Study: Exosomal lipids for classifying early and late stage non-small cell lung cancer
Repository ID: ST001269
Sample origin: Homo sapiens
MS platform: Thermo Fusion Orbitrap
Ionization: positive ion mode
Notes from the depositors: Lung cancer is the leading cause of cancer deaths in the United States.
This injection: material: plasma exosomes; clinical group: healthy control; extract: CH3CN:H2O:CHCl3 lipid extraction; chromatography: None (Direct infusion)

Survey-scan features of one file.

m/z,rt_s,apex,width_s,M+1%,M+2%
822.754,82,8.5e5,22,-,-
486.362,82,7.4e5,113,-,-
810.601,82,6.8e5,113,50,-
344.228,82,6.6e5,43,-,-
665.461,82,6.5e5,119,-,-
783.573,82,6.2e5,113,-,-
647.459,82,5.6e5,81,43,-
904.833,82,5.2e5,113,-,-
441.413,82,4.9e5,119,-,-
824.770,82,4.5e5,113,-,-
300.202,82,4.3e5,113,-,-
195.123,82,4.1e5,43,-,-
548.504,82,3.9e5,27,-,-
541.429,82,3.6e5,113,-,-
270.315,82,3.5e5,49,-,-
298.310,82,3.4e5,119,-,-
883.572,82,3.1e5,113,-,-
362.759,82,2.9e5,119,-,-
256.175,82,2.9e5,59,-,-
186.222,82,2.8e5,113,-,-
751.620,82,2.8e5,113,-,-
376.298,82,2.7e5,81,-,-
279.093,82,2.5e5,119,-,-
854.584,82,2.4e5,33,-,-
327.201,82,2.3e5,38,-,-
897.731,82,2.2e5,60,53,-
829.799,82,2.2e5,113,-,-
895.715,82,2.2e5,48,68,-
526.361,82,2.2e5,113,-,-
300.326,82,2.2e5,113,-,-
550.629,82,2.1e5,59,-,-
520.333,82,2.0e5,44,-,-
453.167,82,2.0e5,59,-,-
615.385,82,2.0e5,113,-,-
818.723,82,1.9e5,113,-,-
796.739,82,1.8e5,113,50,-
582.458,82,1.7e5,113,-,-
564.359,82,1.6e5,33,-,-
775.595,82,1.6e5,113,-,-
447.347,82,1.6e5,27,-,-
